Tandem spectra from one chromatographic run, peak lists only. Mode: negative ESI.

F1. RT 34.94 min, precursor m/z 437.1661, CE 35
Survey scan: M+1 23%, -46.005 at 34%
- ++++ [>50%]: 261.2595 377.2808 419.2285
- +++ [15-50%]: 161.0880 174.9891 319.2537 365.1062 375.2663 391.3373
- ++ [4-15%]: 156.8609 182.1348 195.0358 311.2695 331.3883 344.2805 357.1801 390.4122 393.0054 401.3289
- + [<4%]: 129.0703 170.9112 188.9678 242.8802 291.2490 303.1938 333.3230 353.2438 395.3457

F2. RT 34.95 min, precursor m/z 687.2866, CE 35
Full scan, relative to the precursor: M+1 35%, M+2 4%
- ++++ [>50%]: 299.2003 300.1115 526.1652 601.3076 670.2750
- +++ [15-50%]: 195.9855 464.2646 507.5976 512.3430 513.4675 527.5681 546.6728 550.5136 602.4371 626.5060 636.0964
- ++ [4-15%]: 244.8670 296.9857 323.2686 359.2490 387.0251 454.0305 500.3409 544.2451 634.5842 644.4083 653.4625 660.1600

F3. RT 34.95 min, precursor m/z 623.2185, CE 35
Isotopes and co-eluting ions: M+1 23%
- ++++ [>50%]: 463.3320 487.1815 606.3167 607.2317
- +++ [15-50%]: 246.1111 247.7287 300.1104 301.1868 323.0006 363.2781 436.3767 449.2166 462.0363 486.3651 509.3240 510.3078 532.8336 562.2441 565.3445 579.1165 581.2857 594.5070 595.5892 596.2380 605.1954
- ++ [4-15%]: 362.4185 540.9467 559.2285

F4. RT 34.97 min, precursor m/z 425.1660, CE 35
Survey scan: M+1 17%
- ++++ [>50%]: 249.1153 293.2314 407.3058
- +++ [15-50%]: 157.0274 160.9537 175.0215 363.2856 365.2335 379.3158 406.3038
- ++ [4-15%]: 149.0695 158.9128 243.2970 307.1677 319.2113 337.3449 345.1919 378.2958 389.2739
- + [<4%]: 129.0506 179.0633 233.1021 241.2110 289.1995 323.3968 381.1414 387.1445

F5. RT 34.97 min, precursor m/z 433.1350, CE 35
- ++++ [>50%]: 387.1414
- +++ [15-50%]: 178.8993
- + [<4%]: 142.9561 160.9672 389.1534

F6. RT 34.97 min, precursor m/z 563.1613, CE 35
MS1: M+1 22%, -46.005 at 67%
- ++++ [>50%]: 401.2177
- +++ [15-50%]: 387.1564 519.2355 545.3769
- ++ [4-15%]: 269.0706 277.1839 331.1602 337.1348 343.0995 429.3417 445.2864 447.2983 488.5500 503.1947 521.3164 540.8143
- + [<4%]: 174.9180 191.2283 193.2299 292.8456 361.1685 383.2997 388.2468 463.5279 475.0746 485.2562 527.4058 531.3621

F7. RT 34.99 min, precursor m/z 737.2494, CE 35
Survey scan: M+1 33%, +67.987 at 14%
- ++++ [>50%]: 437.2827
- +++ [15-50%]: 691.1089 693.1916
- ++ [4-15%]: 299.0588 472.1664 561.5131 575.4265 591.9566 595.0385 599.3547 657.8587 674.1470 689.4058 719.4081
- + [<4%]: 300.2541 348.3401 415.4178 429.3353 501.1914 523.3693 551.6660 555.4951 558.6351 571.3550 675.3848 693.8513

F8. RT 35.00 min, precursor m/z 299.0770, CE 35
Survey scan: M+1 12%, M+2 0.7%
- ++++ [>50%]: 136.9531

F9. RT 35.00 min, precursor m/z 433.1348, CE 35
- ++++ [>50%]: 387.2102
- ++ [4-15%]: 178.9954
- + [<4%]: 142.9589 225.0649

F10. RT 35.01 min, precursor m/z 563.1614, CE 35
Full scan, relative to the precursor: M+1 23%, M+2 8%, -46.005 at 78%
- ++++ [>50%]: 401.2846
- +++ [15-50%]: 331.2156 387.3060 545.2261
- ++ [4-15%]: 172.9368 175.0481 210.1880 215.0264 341.2327 383.2438 393.0566 441.0383 447.3231 503.5244 517.3384 519.3383 531.7264
- + [<4%]: 192.9262 303.3098 337.2445 344.3398 421.3076 429.4044 434.0828 473.1866 475.1066 505.4150 520.4412

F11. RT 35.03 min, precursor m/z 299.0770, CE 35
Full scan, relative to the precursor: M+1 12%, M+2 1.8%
- ++++ [>50%]: 136.9394

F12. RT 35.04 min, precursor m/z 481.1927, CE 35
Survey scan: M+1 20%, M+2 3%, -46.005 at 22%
- ++++ [>50%]: 435.2710
- ++ [4-15%]: 349.2539 420.3026 462.2807 463.3510
- + [<4%]: 293.0323 391.1949 421.3718

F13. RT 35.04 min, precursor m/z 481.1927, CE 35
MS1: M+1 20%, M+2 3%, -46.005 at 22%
- ++++ [>50%]: 423.2777 437.2082 465.2365
- +++ [15-50%]: 161.0208 175.0168 307.2981 350.7793 351.4363 365.2003 436.3765
- ++ [4-15%]: 156.9114 241.2064 321.2913 347.2115 349.2922 377.1477 403.2310 435.4585 438.2755 447.1881
- + [<4%]: 158.9451 189.1618 319.1850 393.3548 420.8144 421.4713 439.3030 463.0866

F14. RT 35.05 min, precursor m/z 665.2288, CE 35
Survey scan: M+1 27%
- ++++ [>50%]: 503.3608
- +++ [15-50%]: 485.2006 505.2693 521.3937
- ++ [4-15%]: 341.1873 459.1958 477.3065 621.3543 647.3570
- + [<4%]: 315.2082 343.1625 359.2239 383.4258 441.2784 545.2608 575.4068 629.4844

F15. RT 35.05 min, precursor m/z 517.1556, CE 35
- ++++ [>50%]: 499.2115
- +++ [15-50%]: 355.2963 413.2289
- ++ [4-15%]: 193.1322 281.2004 337.1910 431.3549 457.1664 473.3188 481.2438 487.0262
- + [<4%]: 175.0850 235.0656 395.3046 399.1921 451.2307 471.2977 479.1791

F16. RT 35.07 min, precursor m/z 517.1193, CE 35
- ++++ [>50%]: 499.1665
- +++ [15-50%]: 337.1943 355.2162 413.2034 473.2940
- ++ [4-15%]: 193.1707 431.4908 457.2830 471.3250 481.3118 487.1443
- + [<4%]: 235.2478 281.0713 299.3408 351.0258 472.4516

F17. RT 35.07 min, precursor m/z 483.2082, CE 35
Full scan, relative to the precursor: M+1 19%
- ++++ [>50%]: 307.3189 351.3029 423.2168 436.3033 437.3415 465.3212
- +++ [15-50%]: 161.1330 174.9971 403.2328 447.1973
- ++ [4-15%]: 150.9282 190.9517 258.3056 275.7780 317.2755 321.2137 348.7816 365.4050 377.3718 421.0550 435.2287 439.1109 451.4713 464.1888
- + [<4%]: 277.0905 294.2941 357.1934 423.9345

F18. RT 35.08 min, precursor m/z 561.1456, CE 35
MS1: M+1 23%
- ++++ [>50%]: 517.2611
- ++ [4-15%]: 523.3275 543.4313
- + [<4%]: 337.2272 385.2733 515.1595 541.1622

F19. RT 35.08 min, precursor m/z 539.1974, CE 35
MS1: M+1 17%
- ++++ [>50%]: 377.1874
- +++ [15-50%]: 215.1118 317.1844 363.2681
- ++ [4-15%]: 257.1126
- + [<4%]: 287.1736 341.2464 521.2768

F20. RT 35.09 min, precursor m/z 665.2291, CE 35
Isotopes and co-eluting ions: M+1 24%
- ++++ [>50%]: 503.3428
- +++ [15-50%]: 485.2629 505.2737 621.4006
- ++ [4-15%]: 315.1910 341.2880 417.1793 459.3965 521.2409 575.2082 647.3140
- + [<4%]: 221.0992 441.4246 477.2572 489.2381 545.2137 619.4026

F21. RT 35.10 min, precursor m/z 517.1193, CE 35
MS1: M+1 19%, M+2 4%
- ++++ [>50%]: 499.1923
- +++ [15-50%]: 337.1195 355.0695 413.2655
- ++ [4-15%]: 193.1271 281.2560 395.2037 431.2764 451.2118 457.1244 473.1592 481.0735 487.2563
- + [<4%]: 157.1165 173.1261 174.9154 233.2638 293.2678 328.1188 353.3062 399.3534 471.0820

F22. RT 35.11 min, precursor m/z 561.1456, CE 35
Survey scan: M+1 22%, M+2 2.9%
- ++++ [>50%]: 517.2287
- + [<4%]: 355.0369 541.3562 543.1660

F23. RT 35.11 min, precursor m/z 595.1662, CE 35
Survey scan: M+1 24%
- ++++ [>50%]: 355.1666 385.1857 475.1775
- +++ [15-50%]: 415.2035 457.1705 487.2499 505.2027 577.1962
- + [<4%]: 367.2579 397.2247 439.3066 469.3252 535.4084 559.2797

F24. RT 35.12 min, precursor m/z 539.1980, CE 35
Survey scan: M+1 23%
- ++++ [>50%]: 377.1830
- +++ [15-50%]: 215.1298 363.2910
- ++ [4-15%]: 287.0925 317.1546
- + [<4%]: 257.1133 359.2772 521.3600

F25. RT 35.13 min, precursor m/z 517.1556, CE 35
- ++++ [>50%]: 499.2147
- +++ [15-50%]: 413.2689
- ++ [4-15%]: 174.9825 193.0290 281.2415 337.2148 355.3024 431.3051 457.1785 473.2929 481.1859 487.2382
- + [<4%]: 235.1315 299.0654 395.1663 469.9216

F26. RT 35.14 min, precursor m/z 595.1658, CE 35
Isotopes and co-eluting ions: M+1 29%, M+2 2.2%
- ++++ [>50%]: 355.1340 385.1549 475.1820
- +++ [15-50%]: 415.2239 457.1831 487.2491 505.3028 577.2905
- ++ [4-15%]: 559.3387
- + [<4%]: 367.2180 397.1915 427.2715 439.2500 445.2620 469.3585 517.1766 535.2950

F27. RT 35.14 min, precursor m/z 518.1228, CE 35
- ++++ [>50%]: 500.1694
- +++ [15-50%]: 413.2393 414.2030 488.0929 499.2111
- ++ [4-15%]: 173.0679 215.0364 241.1363 262.0923 281.0332 306.2208 331.2687 340.3047 356.1855 368.1044 411.4482 431.3298 474.2618 482.2075 501.2249
- + [<4%]: 174.1156 175.0131 194.1910 209.0569 234.1955 414.9728 432.4913 491.0155

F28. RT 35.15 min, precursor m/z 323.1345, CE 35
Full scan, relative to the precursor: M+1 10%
- ++++ [>50%]: 101.0221 112.9641 118.9757 142.9154 161.0218
- +++ [15-50%]: 130.8296 179.0593 278.9388
- ++ [4-15%]: 94.9701 124.9694 149.0018 217.1601 235.1324 305.2302
- + [<4%]: 89.0124 96.9246 114.9558 117.0665 132.8304 154.8288 195.0403 203.0049 225.2310 241.2823 276.9268

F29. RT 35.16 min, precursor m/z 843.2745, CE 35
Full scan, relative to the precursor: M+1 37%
- ++++ [>50%]: 799.3734 824.4154
- +++ [15-50%]: 406.4785 425.3784 505.8538 656.8285 705.3560 744.8246 811.3265 812.4440 813.3714
- ++ [4-15%]: 366.7417 457.2875 518.2910 559.6318 566.4766 594.8857 602.1161 603.4120 605.5496 663.5554 683.6987 719.3618 788.2762 793.3018 796.7280 798.7527 825.5021

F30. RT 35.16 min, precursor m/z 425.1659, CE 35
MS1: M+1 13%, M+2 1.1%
- ++++ [>50%]: 174.9959 249.1273 365.1217 407.2474
- +++ [15-50%]: 156.9865 161.0345 363.3165 408.2856
- ++ [4-15%]: 128.9330 159.0714 250.0426 289.1286 293.1647 307.3067 328.1684 345.2571 366.2035 389.2707
- + [<4%]: 130.9259 142.8996 162.0055 176.0315 183.2158 193.1541 231.0909 294.0992 319.1183 379.3867

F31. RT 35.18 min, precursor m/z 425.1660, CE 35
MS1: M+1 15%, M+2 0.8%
- ++++ [>50%]: 249.1142 365.0933 407.2440
- +++ [15-50%]: 157.0037 161.0414 175.0037 293.1919 363.2016 366.2206 408.3377
- ++ [4-15%]: 128.9744 250.2560 294.2161 307.1714 346.3349 389.4013
- + [<4%]: 131.0584 159.0052 175.9502 183.0951 289.1234 328.0625 337.1717 345.2300 379.2505 390.4545

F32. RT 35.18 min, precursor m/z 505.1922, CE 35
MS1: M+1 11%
- ++++ [>50%]: 459.2097 469.2687 487.1834
- +++ [15-50%]: 173.0380 174.9972 387.1855 399.1563 445.3112 473.2353
- ++ [4-15%]: 149.0141 157.0673 166.9399 193.0877 234.9783 245.1391 277.1864 315.1453 329.2160 343.1884 357.3333 417.2150 424.3270 425.4140 429.2799 461.3424 467.1940 474.8546
- + [<4%]: 335.0335

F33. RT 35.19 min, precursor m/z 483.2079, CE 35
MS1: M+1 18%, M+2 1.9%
- ++++ [>50%]: 174.8672 307.2054 351.2448 423.2328 465.2883
- +++ [15-50%]: 156.9923 160.9389 403.1814 424.1806 466.3449
- ++ [4-15%]: 158.9204 161.9106 200.9415 301.3047 308.2579 352.2433 365.3626 377.0912 404.2794 437.4865 438.3811 439.2891 447.3279
- + [<4%]: 192.7721 337.0732 364.3057 420.9790 421.6663

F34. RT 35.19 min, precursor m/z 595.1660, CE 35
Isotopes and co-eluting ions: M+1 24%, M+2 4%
- ++++ [>50%]: 355.1956 385.1995 475.2046
- +++ [15-50%]: 356.2976 386.2021 415.2694 457.1893 476.2537 505.2269 577.2966
- ++ [4-15%]: 416.3522 458.1878 487.2725 488.3046 506.2984 578.2901
- + [<4%]: 367.2097 397.2258 445.3416 559.2993 560.2770

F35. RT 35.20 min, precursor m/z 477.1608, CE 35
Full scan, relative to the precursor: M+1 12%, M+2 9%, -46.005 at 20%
- ++++ [>50%]: 431.2226
- ++ [4-15%]: 272.2981 345.1787 387.1962 458.1927 459.1913
- + [<4%]: 178.9910 191.1861 254.0000

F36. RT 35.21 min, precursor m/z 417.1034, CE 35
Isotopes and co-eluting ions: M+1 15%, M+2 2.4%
- ++++ [>50%]: 241.1567
- +++ [15-50%]: 151.0016 151.9421 162.9667 285.1177
- ++ [4-15%]: 123.0324 153.0475 175.1245 177.0240 179.0693 206.9923 219.0780 267.1496 373.2810 399.2771
- + [<4%]: 121.9537 132.9169 186.9802 193.1157 205.1281 223.1264

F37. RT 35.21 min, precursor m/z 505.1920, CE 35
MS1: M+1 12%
- ++++ [>50%]: 445.3610 487.2318
- +++ [15-50%]: 175.0921 387.2011 399.1559 429.0202 459.2448 469.3365 473.2641 486.3168
- ++ [4-15%]: 157.0249 167.0619 173.0900 214.9647 217.0902 235.1508 292.6990 315.0142 335.2313 373.3739 385.2347 390.3584 415.3840 427.2648 430.9314 443.3706 461.1973 467.1871

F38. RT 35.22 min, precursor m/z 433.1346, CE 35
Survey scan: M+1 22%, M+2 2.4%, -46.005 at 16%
- ++++ [>50%]: 415.1001
- +++ [15-50%]: 179.1215 181.0910 302.3279 313.1027 374.1049 387.2862 388.1866 389.0869 390.1374 397.3859
- ++ [4-15%]: 162.0384 164.8294 226.0704 259.1340 284.3408 284.9629 328.2704 335.0692 337.3394
- + [<4%]: 166.0351 315.3337

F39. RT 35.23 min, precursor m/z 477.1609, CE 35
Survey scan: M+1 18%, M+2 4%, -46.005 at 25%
- ++++ [>50%]: 431.1983
- ++ [4-15%]: 254.1506 345.3552 387.1354 458.3278 459.2880
- + [<4%]: 161.0520 178.9555 255.1887 272.1548 293.1804 297.1684 357.0161 367.3100

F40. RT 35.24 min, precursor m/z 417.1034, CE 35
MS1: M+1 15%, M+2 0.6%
- ++++ [>50%]: 241.1708
- +++ [15-50%]: 151.0123 152.0206 163.0865 179.0517 285.1657
- ++ [4-15%]: 153.0453 175.0618 176.9930 207.0868 219.0826 267.1478 373.2920 399.3445
- + [<4%]: 123.0966 133.1068 164.9256 192.9644 223.0925 225.0515 237.1405

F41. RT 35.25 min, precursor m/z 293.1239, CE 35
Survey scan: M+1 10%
- ++++ [>50%]: 130.9925
- ++ [4-15%]: 101.0017 113.0047 173.0091
- + [<4%]: 85.0420 88.8945 119.0357 124.9289 142.9897 233.0950

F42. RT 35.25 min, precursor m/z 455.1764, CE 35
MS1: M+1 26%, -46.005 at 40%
- ++++ [>50%]: 213.0414 409.1471
- +++ [15-50%]: 199.0385 279.1106 357.2160 395.3820 437.2354
- ++ [4-15%]: 156.9586 160.9209 174.9476 181.0065 241.0554 275.2643 293.1473 419.0508
- + [<4%]: 129.1011 130.8987 192.8907 333.2699 393.4246

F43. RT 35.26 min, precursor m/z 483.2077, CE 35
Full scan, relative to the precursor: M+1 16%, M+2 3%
- ++++ [>50%]: 307.1994 423.2249 465.2543
- +++ [15-50%]: 156.9991 161.0348 175.0021 437.3277 438.3857 447.3295 466.3389
- ++ [4-15%]: 165.1002 173.2262 337.2767 347.1679 352.3977 365.3271 403.2813 421.3731 424.2006
- + [<4%]: 175.9869 241.1642 252.0368 350.7499 366.3818 368.3739 378.3566 455.3734

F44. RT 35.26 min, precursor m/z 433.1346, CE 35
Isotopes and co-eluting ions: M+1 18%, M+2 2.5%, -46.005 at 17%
- ++++ [>50%]: 387.0114
- +++ [15-50%]: 415.3599
- ++ [4-15%]: 179.0623 225.2274 241.2182 244.0078 270.8533 271.7715 318.1375 329.0323 388.0439 389.0727 416.3901
- + [<4%]: 143.8244 152.8386 174.1317 242.9646 286.3597 292.9290 302.3070 332.1756 344.0859 390.1850 404.0296

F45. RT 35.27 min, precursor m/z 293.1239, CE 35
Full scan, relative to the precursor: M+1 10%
- ++++ [>50%]: 131.0045
- ++ [4-15%]: 100.9579 112.9698 119.0128 173.0568
- + [<4%]: 84.9201 88.9648 178.9975

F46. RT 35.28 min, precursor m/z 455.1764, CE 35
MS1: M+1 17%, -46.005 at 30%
- ++++ [>50%]: 213.0216 409.2471 437.1978
- +++ [15-50%]: 174.8899 199.0137 279.1635 293.2025 357.1667 395.2116
- ++ [4-15%]: 160.9745 180.9050 240.9451 275.1797 308.3672 319.0899 337.1677 393.2096 419.3238
- + [<4%]: 231.0410 261.1541 274.3428 297.2241 315.0704 323.1086

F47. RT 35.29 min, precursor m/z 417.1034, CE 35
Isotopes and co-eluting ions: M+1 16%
- ++++ [>50%]: 241.0685
- +++ [15-50%]: 150.9913 152.0052 163.0730 179.0844 285.0737
- ++ [4-15%]: 152.9759 175.0732 177.0726 207.1289 219.0916 223.0939 242.0312 267.0682 286.1906 373.2332 399.2463
- + [<4%]: 123.0297 133.1041 164.0050 225.0421 400.2522

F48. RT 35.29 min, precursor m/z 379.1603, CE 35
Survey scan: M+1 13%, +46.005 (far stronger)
- ++++ [>50%]: 148.9020 171.0743 217.1650 247.0669
- +++ [15-50%]: 127.0840 130.9178 191.0294 199.1291 319.3022 361.2932
- ++ [4-15%]: 113.0223 118.9017 125.0253 142.9917 155.1069 161.0753 178.8864 215.2139 216.1633 220.8452 233.1876 250.9637 293.2299 333.1708
- + [<4%]: 137.0517 311.0924 317.0956 318.2385

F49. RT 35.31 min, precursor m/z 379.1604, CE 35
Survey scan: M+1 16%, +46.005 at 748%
- ++++ [>50%]: 148.8820 217.1991
- +++ [15-50%]: 130.9825 171.0804 191.0177 199.0782 247.1610
- ++ [4-15%]: 113.0533 124.8825 127.1000 143.0942 155.1433 160.8517 178.9957 215.1699 220.9032 251.0175 293.1260 318.2321 319.3199 333.2689 361.2773
- + [<4%]: 137.0625 233.1072 288.0757 317.3517 331.2991

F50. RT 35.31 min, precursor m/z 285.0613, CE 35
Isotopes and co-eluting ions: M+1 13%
- ++++ [>50%]: 152.9449
- + [<4%]: 109.0281

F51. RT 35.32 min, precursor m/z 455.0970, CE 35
- ++++ [>50%]: 212.9659 437.2708
- +++ [15-50%]: 161.0698 175.0771 199.1028 279.2612 357.2833 393.0327 395.1997 409.2338
- ++ [4-15%]: 128.9903 156.8044 181.1049 221.1200 241.1552 275.1791 293.1911 337.2439 375.2144 379.2921 436.2693
- + [<4%]: 153.1109 243.0475 315.2109 327.2372 411.2733 419.2738

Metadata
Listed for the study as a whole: Petroselinum crispum, blank sample
Acquired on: LTQ-FT (Thermo Fisher Scientific)
Sample: tissue: shoot; organism: Petroselinum crispum; treatment: cultivation shelf grown
Title: LC-MS analysis of parsley
